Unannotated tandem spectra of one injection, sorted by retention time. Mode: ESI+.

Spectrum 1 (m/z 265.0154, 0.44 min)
(221.0669, 4)
(182.9606, 11)
(138.9720, 3)
(109.0277, 3)
(108.9618, 100)
(65.9619, 2)
(64.9703, 13)

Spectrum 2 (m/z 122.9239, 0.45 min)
(47.3164, 8)
(47.3045, 16)
(47.2811, 100)

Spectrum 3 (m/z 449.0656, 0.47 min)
(403.1062, 2)
(403.0544, 15)
(401.0828, 4)
(400.9586, 4)
(399.0125, 10)
(381.6976, 8)
(381.4530, 2)
(381.1721, 2)
(381.0808, 100)
(379.1149, 4)
(365.7376, 9)
(365.1684, 7)
(365.1053, 65)
(283.0033, 5)
(226.9814, 15)

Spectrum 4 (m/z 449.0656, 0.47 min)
(381.0814, 41)
(378.9466, 2)
(366.1075, 9)
(365.2091, 9)
(365.1046, 100)
(241.8059, 4)
(236.9904, 17)
(185.0421, 15)
(126.0516, 3)
(99.9170, 3)

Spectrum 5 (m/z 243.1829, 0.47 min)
(203.2275, 2)
(203.2126, 5)
(203.0548, 13)
(156.9966, 6)
(104.9455, 9)
(104.1065, 100)
(103.9400, 2)

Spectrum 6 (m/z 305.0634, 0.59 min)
(305.0629, 100)
(290.3200, 2)
(288.0656, 7)
(287.6939, 2)
(287.2370, 1)
(287.1447, 18)
(287.1009, 6)
(269.0129, 10)
(251.9364, 2)
(243.0326, 20)
(223.0183, 8)
(217.9515, 6)
(211.1303, 2)
(211.0803, 15)
(187.0550, 1)
(186.9904, 17)
(151.1599, 1)
(143.0685, 9)
(143.0169, 10)
(142.9434, 6)
(139.9892, 1)
(139.9568, 15)
(130.0850, 9)
(123.1155, 7)
(114.1007, 3)
(114.0143, 10)
(40.9833, 1)
(40.9607, 22)

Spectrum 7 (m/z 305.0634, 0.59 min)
(270.3261, 31)
(270.1060, 11)
(263.8112, 8)
(263.3036, 14)
(263.2275, 5)
(263.1675, 100)
(259.0912, 26)
(247.0107, 50)
(229.0178, 26)
(193.8466, 10)
(192.0862, 45)
(186.9929, 13)
(184.0850, 43)
(171.0150, 77)
(158.9637, 47)
(153.0392, 44)
(151.1897, 9)
(149.0220, 17)
(130.0487, 44)
(129.0047, 6)
(128.9835, 34)
(123.1469, 4)
(123.1148, 31)
(114.0535, 36)
(99.0830, 4)
(99.0271, 65)
(98.9764, 46)
(97.0268, 44)

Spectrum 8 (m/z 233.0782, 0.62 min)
(177.0610, 8)
(141.0490, 6)
(141.0198, 9)
(140.9851, 100)
(132.0019, 2)
(131.9503, 30)
(131.0480, 5)
(131.0007, 92)
(115.0628, 8)
(115.0257, 99)
(111.0426, 70)
(85.0668, 6)
(85.0507, 10)
(85.0267, 75)
(71.0838, 9)

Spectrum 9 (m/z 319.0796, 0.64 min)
(319.0789, 100)
(317.3534, 1)
(317.1057, 3)
(301.1423, 6)
(284.1541, 1)
(284.1118, 4)
(277.0594, 1)
(261.0297, 3)
(241.0368, 5)
(203.9716, 2)
(178.9694, 4)
(172.0826, 1)
(172.0585, 5)
(157.0998, 2)
(155.0368, 4)
(110.9957, 1)
(110.9741, 3)

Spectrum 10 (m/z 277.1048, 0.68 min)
(277.1062, 51)
(266.1851, 6)
(265.7282, 8)
(244.0297, 17)
(231.1496, 85)
(226.1040, 47)
(205.1434, 6)
(205.0856, 77)
(201.1614, 31)
(192.1416, 29)
(189.0919, 26)
(170.0440, 43)
(148.0599, 68)
(146.1008, 49)
(145.1000, 86)
(128.0694, 48)
(119.0574, 6)
(119.0160, 91)
(109.0123, 46)
(97.0979, 6)
(97.0631, 100)
(97.0256, 41)
(95.0178, 22)
(94.9986, 91)
(58.9992, 7)
(58.9592, 91)
(57.9765, 8)
(57.9416, 93)

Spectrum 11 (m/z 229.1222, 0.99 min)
(211.1139, 22)
(193.1572, 3)
(193.0997, 33)
(189.0125, 9)
(186.1053, 4)
(183.1866, 7)
(183.1179, 100)
(168.1581, 4)
(168.0945, 34)
(156.0871, 29)
(155.0836, 7)
(147.0417, 4)
(143.0865, 6)
(141.0683, 33)
(139.9778, 34)
(135.0816, 8)
(99.0242, 3)
(98.9740, 32)

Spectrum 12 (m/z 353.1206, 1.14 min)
(299.9428, 3)
(280.9698, 24)
(263.0827, 6)
(263.0474, 57)
(249.0232, 34)
(206.0701, 19)
(202.0321, 14)
(197.0151, 2)
(196.9809, 13)
(196.9554, 17)
(196.9192, 100)
(126.9674, 56)
(105.0312, 68)
(102.9840, 29)
(80.0497, 9)
(69.0859, 8)
(69.0685, 58)

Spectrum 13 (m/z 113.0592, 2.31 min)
(55.0174, 100)

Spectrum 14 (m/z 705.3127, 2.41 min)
(705.3127, 100)
(696.8742, 1)
(673.2858, 13)
(673.1787, 1)
(673.0626, 1)
(672.2794, 2)
(642.2649, 3)
(641.2611, 33)
(630.2767, 1)
(623.2382, 2)
(605.3586, 2)
(594.2580, 2)
(591.2191, 1)
(579.6839, 1)
(577.3473, 1)
(554.2491, 55)
(553.2441, 9)
(552.2321, 3)
(534.2986, 2)
(521.2128, 1)
(505.0435, 2)
(483.2664, 2)
(355.2091, 1)
(349.2369, 1)
(293.0919, 2)
(281.1738, 1)
(242.1986, 1)
(140.0662, 2)

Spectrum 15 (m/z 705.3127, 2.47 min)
(705.3141, 13)
(674.1743, 4)
(673.2852, 15)
(672.2774, 3)
(655.2340, 2)
(642.2686, 7)
(641.3887, 3)
(641.2609, 100)
(624.6049, 2)
(624.2446, 2)
(623.2459, 10)
(591.2190, 3)
(564.1984, 3)
(555.2509, 2)
(554.2495, 60)
(553.2389, 21)
(552.2346, 19)
(551.2254, 2)
(531.7689, 2)
(518.1921, 2)
(506.2235, 3)
(504.2144, 10)
(466.2195, 2)
(403.1905, 3)
(378.1045, 3)
(374.1119, 3)
(309.1197, 4)
(152.0684, 2)

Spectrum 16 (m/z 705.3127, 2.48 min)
(705.3077, 18)
(641.2603, 71)
(623.2424, 14)
(609.2554, 13)
(595.2626, 18)
(581.2349, 19)
(564.7060, 13)
(563.2256, 23)
(554.2497, 40)
(553.2459, 35)
(553.1778, 13)
(552.2335, 25)
(538.2186, 34)
(537.2498, 14)
(536.2352, 31)
(531.1977, 14)
(521.2160, 18)
(507.1970, 20)
(504.2113, 100)
(503.1996, 15)
(493.1856, 20)
(488.1837, 57)
(476.1776, 13)
(474.2079, 19)
(457.1630, 13)
(430.1771, 14)
(341.1558, 13)
(152.1056, 13)

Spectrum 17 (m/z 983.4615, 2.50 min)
(415.1725, 2)
(355.1501, 14)
(327.1560, 62)
(267.1330, 7)
(267.0990, 18)
(249.0885, 87)
(239.1038, 7)
(223.1100, 2)
(179.1486, 2)
(179.0825, 74)
(157.1005, 32)
(111.0949, 4)
(111.0412, 100)
(111.0046, 8)
(83.0098, 41)

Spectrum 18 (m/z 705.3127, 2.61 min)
(641.2608, 43)
(623.2502, 8)
(591.2208, 11)
(581.2324, 10)
(565.2413, 8)
(563.2316, 12)
(554.2443, 29)
(553.2413, 23)
(552.2306, 7)
(539.2183, 8)
(538.2170, 48)
(537.2421, 16)
(537.2153, 7)
(536.2371, 13)
(525.2139, 9)
(522.2202, 9)
(521.2143, 12)
(505.2224, 7)
(504.4799, 7)
(504.2136, 100)
(494.2266, 17)
(492.2039, 10)
(488.1827, 48)
(476.2182, 15)
(460.1849, 16)
(400.1646, 7)
(361.1531, 12)
(152.1064, 8)

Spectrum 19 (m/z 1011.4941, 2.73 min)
(415.1726, 4)
(355.1519, 10)
(328.1600, 3)
(327.1570, 67)
(267.1355, 11)
(267.0994, 17)
(250.0923, 5)
(249.0888, 100)
(239.1042, 8)
(180.0863, 2)
(179.0831, 76)
(157.1011, 30)
(125.0574, 2)
(111.0413, 98)
(111.0048, 12)
(83.0102, 34)

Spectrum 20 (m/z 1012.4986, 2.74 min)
(518.2444, 79)
(517.2410, 77)
(416.1761, 6)
(415.1725, 8)
(356.1549, 13)
(355.1518, 21)
(328.1602, 50)
(327.1567, 100)
(268.1385, 4)
(268.1019, 4)
(267.1348, 8)
(267.0992, 9)
(250.0921, 10)
(249.0886, 20)
(180.0860, 6)
(179.0831, 16)
(157.1008, 3)
(111.0415, 21)
(83.0098, 5)

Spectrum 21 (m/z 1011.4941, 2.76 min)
(1011.4920, 24)
(518.2448, 5)
(517.2432, 100)
(415.1725, 3)
(355.1520, 5)
(327.1566, 19)
(249.0887, 3)

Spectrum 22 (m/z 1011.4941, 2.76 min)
(415.1728, 5)
(355.1517, 11)
(327.1566, 65)
(267.1347, 10)
(267.0996, 15)
(250.0924, 2)
(249.0887, 100)
(239.1039, 8)
(179.0830, 73)
(157.1011, 32)
(111.0412, 96)
(111.0051, 10)
(83.0100, 40)

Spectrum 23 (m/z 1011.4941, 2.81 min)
(415.1731, 4)
(355.1513, 14)
(328.1600, 3)
(327.1570, 59)
(267.1349, 11)
(267.0990, 15)
(250.0923, 3)
(249.1690, 3)
(249.0886, 100)
(239.1042, 8)
(179.1489, 3)
(179.0831, 72)
(157.1008, 28)
(111.0951, 3)
(111.0417, 77)
(111.0051, 8)
(83.0101, 32)

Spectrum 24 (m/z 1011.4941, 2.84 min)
(568.2267, 2)
(517.3557, 2)
(517.2404, 100)
(517.2036, 8)
(415.1729, 10)
(356.1539, 3)
(355.1508, 24)
(328.1565, 2)
(327.2475, 2)
(327.1561, 84)
(267.1348, 12)
(267.0975, 10)
(249.0876, 22)
(179.0828, 15)
(157.0989, 3)
(111.0403, 16)
(83.0100, 5)

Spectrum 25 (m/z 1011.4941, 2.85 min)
(859.2942, 2)
(735.2530, 2)
(517.2012, 11)
(516.3249, 4)
(417.1552, 3)
(415.1718, 4)
(393.1172, 3)
(373.1228, 6)
(355.1499, 4)
(327.1552, 42)
(311.2542, 3)
(267.1332, 6)
(267.0990, 18)
(249.1672, 3)
(249.0885, 100)
(249.0422, 3)
(239.1047, 6)
(224.0833, 4)
(187.0952, 3)
(180.0844, 2)
(179.0822, 40)
(157.1011, 25)
(111.0809, 2)
(111.0411, 67)
(111.0052, 8)
(107.0857, 3)
(83.0098, 28)
(55.0535, 3)

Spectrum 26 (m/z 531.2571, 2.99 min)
(531.2564, 13)
(429.1865, 5)
(369.1668, 13)
(342.1750, 6)
(341.1722, 100)
(281.1516, 10)
(267.0991, 15)
(249.0888, 41)
(239.1041, 4)
(179.0829, 18)
(157.1015, 7)
(125.0572, 43)
(111.0049, 5)
(83.0102, 5)

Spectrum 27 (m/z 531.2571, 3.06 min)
(429.1887, 2)
(369.1654, 11)
(341.1727, 17)
(281.1511, 8)
(267.0988, 14)
(250.0928, 4)
(249.0887, 100)
(239.1033, 6)
(179.0827, 42)
(157.1646, 2)
(157.1009, 61)
(142.0775, 2)
(125.1122, 3)
(125.0572, 96)
(111.0046, 7)
(83.0099, 36)

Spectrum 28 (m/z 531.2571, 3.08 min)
(531.2556, 17)
(429.1885, 5)
(369.1662, 14)
(342.1754, 6)
(341.2620, 2)
(341.1723, 100)
(327.1567, 6)
(281.1509, 20)
(267.0997, 16)
(250.0904, 2)
(249.0884, 52)
(239.1030, 6)
(179.0829, 27)
(157.1005, 8)
(125.0569, 63)
(111.0409, 6)
(111.0047, 5)
(83.0099, 14)

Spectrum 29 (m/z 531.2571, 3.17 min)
(501.2675, 4)
(431.1669, 10)
(429.2405, 3)
(429.1893, 13)
(399.3987, 6)
(369.1628, 6)
(351.1447, 7)
(341.2401, 3)
(341.1717, 100)
(327.1554, 4)
(305.1421, 4)
(281.1493, 16)
(268.0687, 8)
(267.1006, 7)
(250.1147, 8)
(249.0875, 51)
(241.1036, 8)
(239.1007, 6)
(201.1099, 8)
(179.0828, 39)
(157.1008, 17)
(154.1243, 7)
(145.0975, 4)
(126.9656, 3)
(125.0572, 50)
(111.0399, 14)
(111.0041, 5)
(83.0103, 13)

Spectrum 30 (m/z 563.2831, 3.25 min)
(477.2132, 2)
(401.1942, 11)
(391.2409, 5)
(342.1691, 4)
(299.1249, 42)
(286.0458, 3)
(279.7061, 2)
(265.8954, 2)
(259.1331, 4)
(241.1222, 16)
(227.1033, 7)
(217.1212, 5)
(197.0907, 2)
(196.0851, 4)
(181.0993, 6)
(175.1105, 3)
(174.1035, 7)
(171.1153, 8)
(157.0996, 81)
(147.1130, 3)
(142.0778, 10)
(129.0684, 5)
(127.0325, 4)
(126.0241, 8)
(125.0780, 4)
(125.0567, 16)
(125.0206, 100)
(41.0376, 5)

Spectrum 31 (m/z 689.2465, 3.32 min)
(689.2498, 90)
(672.2505, 6)
(671.2680, 6)
(671.1891, 4)
(661.2455, 18)
(657.2213, 55)
(633.2482, 15)
(630.2264, 9)
(629.2236, 7)
(625.2598, 12)
(602.3486, 4)
(602.2376, 100)
(601.2304, 8)
(597.2599, 5)
(593.2353, 6)
(575.2441, 5)
(574.2385, 5)
(570.2080, 10)
(515.2575, 8)
(513.2122, 4)
(486.1883, 5)
(441.1503, 5)
(436.1929, 4)
(403.1781, 7)
(376.1323, 4)
(374.1457, 5)
(299.1101, 9)
(239.1480, 4)

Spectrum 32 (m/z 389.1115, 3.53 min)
(371.0977, 2)
(355.0695, 10)
(297.0823, 32)
(282.0495, 2)
(281.0509, 48)
(266.9979, 2)
(223.1355, 3)
(223.0630, 100)
(207.0317, 14)
(167.0541, 5)
(149.0446, 50)
(133.0135, 2)

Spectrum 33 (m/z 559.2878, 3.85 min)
(415.1709, 3)
(358.0677, 2)
(355.1511, 10)
(327.1563, 24)
(267.1339, 12)
(267.0987, 11)
(250.0904, 4)
(249.0885, 91)
(245.1189, 3)
(239.1038, 7)
(180.0848, 3)
(179.0824, 56)
(157.1003, 46)
(111.0944, 3)
(111.0411, 100)
(111.0042, 10)
(83.0095, 30)

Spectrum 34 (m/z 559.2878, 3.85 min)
(249.0885, 5)
(157.1647, 3)
(157.1008, 100)
(147.1164, 2)
(142.0770, 27)
(141.0688, 7)
(129.0687, 2)
(111.0412, 14)
(83.0098, 14)

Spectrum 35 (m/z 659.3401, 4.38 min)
(613.2022, 4)
(597.2722, 3)
(565.1785, 4)
(549.1505, 3)
(529.2445, 4)
(509.3219, 3)
(435.1824, 3)
(355.1473, 2)
(328.1122, 3)
(301.1572, 3)
(273.0282, 4)
(267.1566, 16)
(267.0938, 4)
(249.0885, 56)
(237.0845, 3)
(235.0895, 4)
(199.1106, 3)
(179.0835, 17)
(158.1060, 2)
(157.1606, 3)
(157.1006, 100)
(142.0763, 9)
(111.0414, 46)
(111.0044, 9)
(85.0275, 3)
(83.0098, 51)
(57.0697, 3)
(54.9860, 4)

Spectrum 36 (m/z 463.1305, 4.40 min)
(445.1177, 4)
(429.0880, 10)
(372.1046, 3)
(371.1007, 38)
(355.0695, 38)
(341.0164, 3)
(298.0833, 5)
(297.1654, 2)
(297.0821, 73)
(281.1312, 2)
(281.0512, 69)
(266.9983, 5)
(224.0634, 6)
(223.1371, 4)
(223.0635, 100)
(207.0315, 9)
(167.0545, 7)
(149.0446, 28)
(73.0466, 2)

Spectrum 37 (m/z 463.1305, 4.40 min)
(356.0699, 3)
(355.0694, 20)
(341.0181, 3)
(297.0818, 5)
(282.0505, 4)
(281.0510, 100)
(266.9983, 13)
(265.0197, 3)
(224.0642, 3)
(223.1375, 2)
(223.0635, 63)
(207.0319, 27)
(149.0448, 15)
(73.0468, 12)

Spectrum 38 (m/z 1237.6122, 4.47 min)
(1237.6118, 28)
(687.3350, 26)
(574.2699, 4)
(573.2672, 100)

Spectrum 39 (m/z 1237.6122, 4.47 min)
(688.3369, 3)
(687.3349, 30)
(627.3132, 6)
(587.2790, 3)
(574.2697, 6)
(573.3801, 3)
(573.2672, 100)
(527.2596, 3)
(473.2147, 16)
(291.1221, 14)
(283.1520, 4)
(237.1461, 50)
(83.0490, 12)

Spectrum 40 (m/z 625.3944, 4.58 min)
(607.2548, 8)
(581.2740, 11)
(566.2503, 11)
(565.2445, 59)
(547.2332, 20)
(539.2606, 11)
(538.2578, 100)
(537.2489, 26)
(523.2336, 32)
(522.2567, 9)
(521.2549, 48)
(509.2182, 13)
(504.2484, 7)
(503.2437, 36)
(494.2667, 24)
(493.2598, 53)
(492.2502, 10)
(492.2154, 17)
(479.2437, 7)
(477.2638, 8)
(466.2356, 38)
(465.2283, 44)
(452.2166, 10)
(451.2126, 51)
(422.2467, 7)
(421.2380, 14)
(420.2307, 22)
(407.2222, 9)

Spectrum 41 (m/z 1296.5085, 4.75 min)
(1296.5078, 100)
(661.2482, 1)
(660.2495, 20)
(659.2466, 21)

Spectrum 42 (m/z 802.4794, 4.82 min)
(802.4800, 100)
(793.4230, 1)
(784.7891, 1)
(784.4670, 2)
(770.5922, 1)
(715.4354, 2)
(693.3761, 1)
(685.4641, 1)
(678.1111, 1)
(677.2510, 1)
(676.4998, 1)
(676.3776, 27)
(675.3687, 14)
(675.1694, 1)
(664.3752, 1)
(640.5115, 1)
(639.3376, 1)
(633.4885, 2)
(622.2645, 1)
(621.2674, 2)
(604.4700, 3)
(552.3730, 2)
(482.2920, 1)
(469.3786, 2)
(354.2674, 2)
(318.1466, 1)
(159.1650, 1)
(159.1273, 3)

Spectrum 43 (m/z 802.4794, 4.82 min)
(802.4714, 21)
(716.3956, 4)
(676.3757, 100)
(675.3687, 30)
(668.2878, 3)
(606.3391, 8)
(579.3148, 8)
(553.2505, 3)
(550.2598, 4)
(520.2925, 7)
(519.2955, 4)
(507.1718, 7)
(506.1880, 6)
(492.2675, 3)
(484.2187, 4)
(455.3014, 3)
(398.1454, 7)
(397.1438, 9)
(369.1487, 3)
(315.1032, 3)
(311.2568, 4)
(273.1650, 5)
(201.0312, 6)
(177.1269, 5)
(161.1302, 5)
(97.0632, 4)
(81.0684, 13)
(57.0332, 8)

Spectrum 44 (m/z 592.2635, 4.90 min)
(592.2629, 71)
(561.2490, 2)
(533.3662, 2)
(533.2538, 100)
(532.2430, 27)
(515.2452, 2)
(505.2244, 12)
(492.2502, 4)
(490.2346, 3)
(489.2612, 4)
(488.2521, 25)
(487.2480, 8)
(476.2532, 3)
(475.2438, 4)
(474.2367, 8)
(473.2313, 4)
(462.2368, 3)
(461.2616, 4)
(461.2318, 10)
(460.2245, 18)
(459.2172, 5)
(449.2678, 3)
(447.2179, 4)
(446.2107, 4)
(445.2383, 3)
(434.2431, 3)
(433.2403, 5)
(431.1838, 3)

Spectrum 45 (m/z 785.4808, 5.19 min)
(785.4805, 100)
(783.1127, 1)
(781.2855, 1)
(781.0300, 1)
(780.7357, 1)
(767.2977, 1)
(755.1691, 1)
(630.1697, 1)
(350.1255, 1)
(299.2547, 1)
(211.1051, 1)

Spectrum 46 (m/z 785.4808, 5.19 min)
(785.4797, 100)
(780.6561, 1)
(770.2817, 1)
(767.2902, 2)
(753.2700, 1)
(721.2458, 2)
(587.5773, 1)
(544.7452, 1)
(537.3250, 1)
(509.0859, 1)
(507.2470, 1)
(493.2729, 1)
(491.2635, 1)
(481.3830, 1)
(430.1732, 1)
(234.7906, 1)
(229.1955, 1)
(67.0539, 2)

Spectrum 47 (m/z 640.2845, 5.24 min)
(640.2823, 8)
(596.2932, 7)
(581.2675, 3)
(567.2542, 3)
(566.3664, 2)
(566.2472, 100)
(565.2427, 7)
(538.2523, 19)
(537.2474, 6)
(532.2441, 4)
(522.2560, 4)
(522.2173, 4)
(510.2543, 3)
(504.2475, 4)
(493.2187, 11)
(492.2171, 3)
(481.2552, 5)
(480.2459, 3)
(477.2250, 2)
(466.2317, 6)
(465.2260, 5)
(436.2231, 4)
(420.2295, 3)

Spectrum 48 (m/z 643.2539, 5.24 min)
(643.2527, 100)
(593.2151, 6)
(579.6451, 2)
(578.3145, 2)
(554.2521, 16)
(552.3126, 4)
(552.2076, 5)
(551.2637, 50)
(537.2384, 9)
(536.5600, 2)
(536.3029, 4)
(536.2401, 35)
(535.2052, 4)
(497.2554, 13)
(492.1711, 11)
(480.2256, 3)
(437.3652, 4)
(396.9416, 3)
(337.2182, 3)
(336.1739, 3)
(306.2789, 13)
(300.1552, 4)
(251.1189, 7)
(248.1318, 9)
(199.0841, 8)
(129.8767, 2)
(119.0853, 3)
(71.0493, 13)

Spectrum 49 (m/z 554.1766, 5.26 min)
(429.0875, 3)
(372.1012, 2)
(371.1011, 42)
(356.0710, 10)
(355.0698, 100)
(341.0177, 4)
(297.0812, 6)
(281.0508, 17)
(266.9988, 10)
(223.0634, 38)
(207.0306, 4)
(73.0462, 9)

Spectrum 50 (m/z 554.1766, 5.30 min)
(429.0880, 3)
(371.1012, 33)
(356.0692, 5)
(355.0695, 100)
(341.0174, 3)
(297.0816, 7)
(281.0509, 17)
(266.9989, 9)
(223.0636, 36)
(207.0318, 5)
(73.0464, 7)

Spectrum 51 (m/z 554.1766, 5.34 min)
(445.1173, 4)
(429.0857, 3)
(415.0327, 2)
(371.1013, 31)
(356.0688, 6)
(355.1646, 2)
(355.0698, 100)
(341.0179, 9)
(297.0818, 7)
(281.0509, 28)
(267.9952, 3)
(266.9989, 12)
(224.0647, 4)
(223.0632, 42)
(207.0325, 6)
(147.0656, 2)
(73.0453, 6)

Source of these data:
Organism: Thapsia garganica
Preparation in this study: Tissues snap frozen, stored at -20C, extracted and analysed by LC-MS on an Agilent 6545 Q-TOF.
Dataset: Thapsia Chemical Defense
